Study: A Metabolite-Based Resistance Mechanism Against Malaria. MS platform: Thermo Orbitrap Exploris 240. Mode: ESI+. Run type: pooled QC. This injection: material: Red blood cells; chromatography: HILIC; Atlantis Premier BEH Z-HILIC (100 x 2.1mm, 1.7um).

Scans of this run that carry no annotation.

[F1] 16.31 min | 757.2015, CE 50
top, above 50% of base peak at m/z 654.3599.
high, 20-50% at m/z 524.2474	538.2250	553.3113	636.8433	637.3292	655.3616	693.3769	693.8945	752.6531.

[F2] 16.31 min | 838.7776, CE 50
top, above 50% of base peak at m/z 516.7665.

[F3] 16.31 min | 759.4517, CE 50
top, above 50% of base peak at m/z 654.3611	672.3510	678.2634	759.4495.

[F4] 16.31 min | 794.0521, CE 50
top, above 50% of base peak at m/z 84.0806	86.0963	110.0719	170.8720	267.8619	488.3208.

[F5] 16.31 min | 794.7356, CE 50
top, above 50% of base peak at m/z 84.0808	112.4140	191.3044	228.4202	264.4940	328.6967.

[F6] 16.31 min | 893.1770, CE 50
top, above 50% of base peak at m/z 637.3309	654.3624	749.4552	767.4421.
high, 20-50% at m/z 428.2468	476.2581	759.9373.

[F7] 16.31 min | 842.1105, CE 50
top, above 50% of base peak at m/z 467.1835	654.3605	726.3843	767.4398	768.4371.
high, 20-50% at m/z 655.3632	659.3483	750.4357	772.4369	836.4456.

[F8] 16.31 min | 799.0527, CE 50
top, above 50% of base peak at m/z 654.3683	749.4459	767.4413	772.4317.

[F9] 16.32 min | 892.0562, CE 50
top, above 50% of base peak at m/z 488.8305	553.3100	554.2798	559.9269	566.3191	714.7356	729.0593	767.4453	806.4297.

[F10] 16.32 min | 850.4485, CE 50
top, above 50% of base peak at m/z 654.3546	673.1762	767.4343.
high, 20-50% at m/z 636.2669.

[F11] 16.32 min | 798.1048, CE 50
top, above 50% of base peak at m/z 486.8862	654.3611	749.4651.

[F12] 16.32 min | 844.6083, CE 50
top, above 50% of base peak at m/z 416.9416	654.3635	767.4503.

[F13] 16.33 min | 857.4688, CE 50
top, above 50% of base peak at m/z 422.7831.

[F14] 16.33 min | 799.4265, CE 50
top, above 50% of base peak at m/z 400.4213	428.2510	467.1888	538.2208	654.3532	767.4319.

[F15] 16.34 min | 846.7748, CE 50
top, above 50% of base peak at m/z 654.3506	767.4385.

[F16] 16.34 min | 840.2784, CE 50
top, above 50% of base peak at m/z 654.3598	656.3661	767.4511	836.6661.

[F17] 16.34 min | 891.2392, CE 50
top, above 50% of base peak at m/z 654.3575	767.4411.
high, 20-50% at m/z 467.1852	553.3099	655.3652	750.4373	768.4462	820.4847	866.5036	867.4990.

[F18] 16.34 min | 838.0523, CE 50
top, above 50% of base peak at m/z 110.0715	120.0813.
high, 20-50% at m/z 94.0200	129.1023	133.1524	192.1588	289.8824	568.3566.

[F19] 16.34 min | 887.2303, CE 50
top, above 50% of base peak at m/z 445.3904.

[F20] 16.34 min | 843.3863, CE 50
top, above 50% of base peak at m/z 553.3155	612.3802	654.3610	655.3555	767.4510	841.1144.
high, 20-50% at m/z 410.1546	688.3942	795.4078.

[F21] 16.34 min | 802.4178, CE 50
top, above 50% of base peak at m/z 641.0458.

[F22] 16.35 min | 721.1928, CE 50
top, above 50% of base peak at m/z 552.7964.

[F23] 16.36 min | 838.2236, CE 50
top, above 50% of base peak at m/z 110.0714	120.0809	129.1023.
high, 20-50% at m/z 109.9229	145.9692	164.2025.

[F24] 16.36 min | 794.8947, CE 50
top, above 50% of base peak at m/z 84.0810	86.0966	102.1369	104.0462	110.0714	153.9442	375.7899	602.3251.
high, 20-50% at m/z 131.1516	428.2195.

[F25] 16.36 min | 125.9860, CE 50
top, above 50% of base peak at m/z 52.9665	84.9598	108.0441.

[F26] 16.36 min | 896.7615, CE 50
top, above 50% of base peak at m/z 553.3019	767.4481.
high, 20-50% at m/z 491.1864.

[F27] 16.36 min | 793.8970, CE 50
top, above 50% of base peak at m/z 84.0805	110.0712	362.0043	636.9589	713.0049	735.1036.

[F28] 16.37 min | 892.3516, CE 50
top, above 50% of base peak at m/z 654.3676	715.4168	813.9256	886.4562.
high, 20-50% at m/z 449.1897	463.8809	553.3248	767.4386	823.4313.

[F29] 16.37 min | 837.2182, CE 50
top, above 50% of base peak at m/z 110.0715.
high, 20-50% at m/z 120.0807	129.1020	280.2072.

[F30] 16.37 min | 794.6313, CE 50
top, above 50% of base peak at m/z 110.0714.
high, 20-50% at m/z 85.1164	139.9675	501.9325.

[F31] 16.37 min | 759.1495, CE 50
top, above 50% of base peak at m/z 491.4242	654.3495.

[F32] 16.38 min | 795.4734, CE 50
top, above 50% of base peak at m/z 84.0807	110.0710	129.1025	420.3354.

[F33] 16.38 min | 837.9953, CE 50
top, above 50% of base peak at m/z 110.0713.
high, 20-50% at m/z 107.9921	120.0809	129.1026.

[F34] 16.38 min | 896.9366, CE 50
top, above 50% of base peak at m/z 654.3591	768.4427	772.4407.

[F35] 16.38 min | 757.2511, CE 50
top, above 50% of base peak at m/z 553.3070	654.3561.
high, 20-50% at m/z 467.1910	587.3029	755.7053.

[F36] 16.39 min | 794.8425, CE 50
top, above 50% of base peak at m/z 766.4510.

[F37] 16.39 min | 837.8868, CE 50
top, above 50% of base peak at m/z 110.0715.
high, 20-50% at m/z 92.4153	97.5995	300.6537	318.1973	324.8135.

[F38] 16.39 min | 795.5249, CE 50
top, above 50% of base peak at m/z 84.0808	110.0716	120.0814.
high, 20-50% at m/z 418.6789	535.2598.

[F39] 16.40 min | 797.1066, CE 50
top, above 50% of base peak at m/z 654.3569	767.4422.
high, 20-50% at m/z 467.1889	538.2283	553.3110	637.3289	655.3607	656.3594	768.4430	772.4300.

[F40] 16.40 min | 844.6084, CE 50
top, above 50% of base peak at m/z 581.7755	654.3605	705.3893	767.4492	841.7411	842.7661.

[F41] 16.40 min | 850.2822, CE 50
top, above 50% of base peak at m/z 654.3613	836.1793.

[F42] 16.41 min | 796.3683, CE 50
top, above 50% of base peak at m/z 504.2975	553.2999	654.3598	767.4460.
high, 20-50% at m/z 401.1862	749.4431.

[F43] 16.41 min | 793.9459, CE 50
top, above 50% of base peak at m/z 436.2236	523.5547.

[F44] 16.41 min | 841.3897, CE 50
top, above 50% of base peak at m/z 654.3581	767.4401.
high, 20-50% at m/z 467.1882	524.2488	538.2296	553.3098	637.3350	655.3666	768.4446	820.4828.

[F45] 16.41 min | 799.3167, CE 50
top, above 50% of base peak at m/z 654.3620	767.4363	799.3263.
high, 20-50% at m/z 638.3087	714.6971	728.9159.

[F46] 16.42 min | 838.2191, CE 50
top, above 50% of base peak at m/z 110.0714.
high, 20-50% at m/z 120.0814	123.5336.

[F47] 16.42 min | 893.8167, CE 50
top, above 50% of base peak at m/z 654.3561	749.4564	767.4456	854.4660	890.1257.
high, 20-50% at m/z 466.2806	565.0263	706.3925	822.3813.

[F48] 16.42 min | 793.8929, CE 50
top, above 50% of base peak at m/z 110.0710	126.0209	374.1501	632.3469.

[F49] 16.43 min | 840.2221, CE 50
top, above 50% of base peak at m/z 428.0413	673.4803	710.1584.

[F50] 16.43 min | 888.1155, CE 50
top, above 50% of base peak at m/z 405.2376	836.5281.

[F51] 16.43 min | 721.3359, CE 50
top, above 50% of base peak at m/z 587.1614.

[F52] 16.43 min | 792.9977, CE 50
top, above 50% of base peak at m/z 84.0805	110.0715	113.0884	340.2144.

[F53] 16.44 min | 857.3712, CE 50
top, above 50% of base peak at m/z 1141.6050	1217.1627	3227.8726.

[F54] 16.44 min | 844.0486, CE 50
top, above 50% of base peak at m/z 654.3624	693.3716	749.4601	767.4545.
high, 20-50% at m/z 438.2359	453.2177	553.3176	606.5417	767.1810	804.4399.

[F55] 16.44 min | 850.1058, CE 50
top, above 50% of base peak at m/z 767.4365.

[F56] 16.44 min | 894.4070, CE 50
top, above 50% of base peak at m/z 654.3496	767.4407.
high, 20-50% at m/z 547.1539	554.2993	627.3242	699.3741.

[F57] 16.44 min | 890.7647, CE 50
top, above 50% of base peak at m/z 553.3083	654.3575	767.4393	768.4512.
high, 20-50% at m/z 467.1883	655.3624	749.4451	772.4281	772.9265	866.5076.

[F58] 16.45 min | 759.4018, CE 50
top, above 50% of base peak at m/z 412.8179	643.3742	654.3615.

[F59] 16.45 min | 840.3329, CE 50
top, above 50% of base peak at m/z 418.7532	553.3074	654.3611	813.8712	820.4890.

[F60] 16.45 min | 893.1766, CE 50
top, above 50% of base peak at m/z 654.3615	767.4437.
high, 20-50% at m/z 417.2198	445.2099	467.2677	554.2971	769.4378	849.4763.

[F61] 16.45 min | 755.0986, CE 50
top, above 50% of base peak at m/z 81.9872	84.0806	235.1018	329.7028.

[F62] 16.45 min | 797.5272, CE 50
top, above 50% of base peak at m/z 553.3088	637.3371	654.3536	767.4429.
high, 20-50% at m/z 400.1610	467.1866	655.3608	749.4395	768.4433	772.4295.

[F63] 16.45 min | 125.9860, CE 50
top, above 50% of base peak at m/z 108.0444.
high, 20-50% at m/z 41.3681	84.9600.

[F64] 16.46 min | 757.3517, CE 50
top, above 50% of base peak at m/z 654.3565	752.6448.
high, 20-50% at m/z 453.2524	467.1908	484.2929	553.3129	637.3376	655.3579	660.8629	755.4492.

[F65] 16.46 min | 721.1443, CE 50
top, above 50% of base peak at m/z 404.7198	596.0006.

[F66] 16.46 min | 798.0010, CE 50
top, above 50% of base peak at m/z 767.4462.

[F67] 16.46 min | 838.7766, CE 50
top, above 50% of base peak at m/z 110.0713	120.0810.
high, 20-50% at m/z 129.1030.
mid, 5-20% at m/z 99.0256.

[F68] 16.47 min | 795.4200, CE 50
top, above 50% of base peak at m/z 84.0805	86.0963	110.0712	705.8331.
high, 20-50% at m/z 96.0015	130.0519	234.2915.

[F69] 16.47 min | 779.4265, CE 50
top, above 50% of base peak at m/z 723.1450.

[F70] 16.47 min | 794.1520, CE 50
top, above 50% of base peak at m/z 110.0710	177.9740	303.7722	650.9021.

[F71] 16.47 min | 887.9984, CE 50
top, above 50% of base peak at m/z 110.0712.
high, 20-50% at m/z 120.0807.
mid, 5-20% at m/z 92.9994	138.2729	140.3852.

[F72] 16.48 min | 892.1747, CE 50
top, above 50% of base peak at m/z 654.3561	767.4426	775.4518.
high, 20-50% at m/z 445.2104	524.2492	553.3124	656.3795	738.0452	768.4358	791.4195.

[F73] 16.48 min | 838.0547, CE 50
top, above 50% of base peak at m/z 110.0715	129.1022.
high, 20-50% at m/z 120.0814.

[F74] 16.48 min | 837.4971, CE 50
top, above 50% of base peak at m/z 110.0711.
high, 20-50% at m/z 120.0809	129.1026	228.4271.
mid, 5-20% at m/z 110.7879	117.1658.

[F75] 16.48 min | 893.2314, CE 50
top, above 50% of base peak at m/z 654.3604	767.4439.
high, 20-50% at m/z 553.3115.

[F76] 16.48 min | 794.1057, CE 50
top, above 50% of base peak at m/z 84.0808	110.0710	113.0689	229.2362	297.3503	458.2846	503.4024.

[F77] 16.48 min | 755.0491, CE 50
top, above 50% of base peak at m/z 80.9026	129.1027	313.6902	367.7677	594.3560.

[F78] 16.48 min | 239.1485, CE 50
top, above 50% of base peak at m/z 70.0648	89.0599.
high, 20-50% at m/z 60.9825.

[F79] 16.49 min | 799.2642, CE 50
top, above 50% of base peak at m/z 553.3127	637.3273	640.8792	654.3632	767.4476	768.4370	779.9418.
high, 20-50% at m/z 621.3695	655.3433	656.3570.

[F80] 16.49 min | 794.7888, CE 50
top, above 50% of base peak at m/z 110.0709	120.0804.
high, 20-50% at m/z 126.9604	432.9032.

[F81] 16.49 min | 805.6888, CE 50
top, above 50% of base peak at m/z 410.2466.

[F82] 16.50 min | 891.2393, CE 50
top, above 50% of base peak at m/z 654.3557	767.4460.
high, 20-50% at m/z 553.3112	655.3666	656.3674	749.4470	768.4453	772.4249	820.4860	866.5094.

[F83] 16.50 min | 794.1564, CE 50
top, above 50% of base peak at m/z 84.0809	110.0715	370.4586	631.7618	637.5949.

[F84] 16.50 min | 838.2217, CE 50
top, above 50% of base peak at m/z 110.0717.
high, 20-50% at m/z 120.0809	129.1027	293.8296	449.4045.

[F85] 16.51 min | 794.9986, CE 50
top, above 50% of base peak at m/z 84.0807	86.0963	110.0715	333.3821	385.7403.

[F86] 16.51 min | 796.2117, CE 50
top, above 50% of base peak at m/z 796.8467	804.4379	825.1005	2205.5410.

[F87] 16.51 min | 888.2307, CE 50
top, above 50% of base peak at m/z 110.0718.
high, 20-50% at m/z 120.0810	129.1026	431.5168.

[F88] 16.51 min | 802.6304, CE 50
top, above 50% of base peak at m/z 767.4355.

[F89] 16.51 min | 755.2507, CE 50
top, above 50% of base peak at m/z 107.1401	256.0202	287.7786	483.4433	500.6507	548.9543.

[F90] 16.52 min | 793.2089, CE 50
top, above 50% of base peak at m/z 111.1017	121.5524.

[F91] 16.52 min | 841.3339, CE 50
top, above 50% of base peak at m/z 654.3557	767.4418.
high, 20-50% at m/z 467.1903	553.3107	655.3623	749.4407	768.4440	772.4254	820.4825	831.4591.

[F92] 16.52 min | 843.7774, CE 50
top, above 50% of base peak at m/z 767.4485.
high, 20-50% at m/z 654.3578	735.1811	757.4417	795.9561	839.1775.

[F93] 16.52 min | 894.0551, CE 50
top, above 50% of base peak at m/z 553.3098	571.3163	575.6767	654.3617	767.4470	778.4067	809.9360.

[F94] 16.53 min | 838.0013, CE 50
top, above 50% of base peak at m/z 2650.6655	4631.5078.

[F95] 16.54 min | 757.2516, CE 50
top, above 50% of base peak at m/z 467.1849	524.2516	527.8024	538.2300	553.3011	594.2935	637.3351	654.3548	671.8720	749.4466.

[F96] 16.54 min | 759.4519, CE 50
top, above 50% of base peak at m/z 654.3679.

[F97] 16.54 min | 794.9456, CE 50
top, above 50% of base peak at m/z 86.0967	110.0714	427.6140	496.8148.

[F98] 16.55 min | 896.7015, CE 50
top, above 50% of base peak at m/z 521.8138	553.3134	714.7860	767.4334.

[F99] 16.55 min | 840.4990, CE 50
top, above 50% of base peak at m/z 654.3589	767.4476.
high, 20-50% at m/z 467.1870	553.3120	636.8373	737.4120	749.4443	768.4365	779.4213	820.4768.

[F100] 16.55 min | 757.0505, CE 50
top, above 50% of base peak at m/z 553.3133	654.3623.
high, 20-50% at m/z 655.3483	725.3929	726.3832	749.4468	753.1752.

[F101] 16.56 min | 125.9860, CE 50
top, above 50% of base peak at m/z 43.8932	60.3838	84.9596	99.3935	100.6173	108.0446.

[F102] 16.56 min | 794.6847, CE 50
top, above 50% of base peak at m/z 84.0811	86.0966	110.0716	133.8205	151.8786	499.3485.

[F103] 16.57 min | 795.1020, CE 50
top, above 50% of base peak at m/z 2477.6348	4177.1318.

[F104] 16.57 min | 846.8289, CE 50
top, above 50% of base peak at m/z 844.8281.

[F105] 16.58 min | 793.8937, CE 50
top, above 50% of base peak at m/z 110.0713	154.9088	295.3293	365.1097.
high, 20-50% at m/z 120.1554.

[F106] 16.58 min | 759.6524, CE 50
top, above 50% of base peak at m/z 467.1891	524.2486	553.3168	654.3571.

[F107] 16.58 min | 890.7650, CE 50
top, above 50% of base peak at m/z 553.3104	654.3586	767.4397.
high, 20-50% at m/z 524.2506	637.3351	655.3620	768.4518	813.4265	820.4875	866.5046.

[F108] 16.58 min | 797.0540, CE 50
top, above 50% of base peak at m/z 654.3557	767.4438.
high, 20-50% at m/z 400.1649	538.2275	553.3073	655.3574	693.3812	749.4390	768.4459	772.4242.

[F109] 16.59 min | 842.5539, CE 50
top, above 50% of base peak at m/z 654.3600	767.4464.
high, 20-50% at m/z 449.2465	553.3098	587.3196	653.3538	749.4561	768.4412	791.4263	820.4866.

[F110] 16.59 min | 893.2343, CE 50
top, above 50% of base peak at m/z 654.3595	767.4393.
high, 20-50% at m/z 497.1969	554.3129	649.3257.

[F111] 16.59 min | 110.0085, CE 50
top, above 50% of base peak at m/z 44.0852	45.5055	48.3739	65.3871	80.1803.

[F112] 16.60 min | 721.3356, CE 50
top, above 50% of base peak at m/z 495.5538	627.7354	637.3439	654.3513.

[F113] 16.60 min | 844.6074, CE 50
top, above 50% of base peak at m/z 633.9148	654.3707	767.4380	770.2992.

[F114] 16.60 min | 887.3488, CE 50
top, above 50% of base peak at m/z 110.0716	129.1027.
high, 20-50% at m/z 120.0809.
mid, 5-20% at m/z 119.8963.

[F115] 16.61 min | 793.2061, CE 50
top, above 50% of base peak at m/z 127.0632	162.0349	239.9572	249.9642	318.3274	743.6573.

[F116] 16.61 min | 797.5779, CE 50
top, above 50% of base peak at m/z 467.1889	538.2256	553.3105	637.3399	654.3588	767.4461.
high, 20-50% at m/z 524.2484	655.3647	768.4489	772.4242.

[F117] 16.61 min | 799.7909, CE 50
top, above 50% of base peak at m/z 654.3582	687.7032	767.4413	772.4229.
high, 20-50% at m/z 491.2788	555.0011	611.0843	772.9410.

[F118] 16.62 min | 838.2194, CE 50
top, above 50% of base peak at m/z 110.0716	120.0810.
high, 20-50% at m/z 111.0011	115.8438	125.1362	129.1021	240.2977	288.9537	573.4297	767.0994.
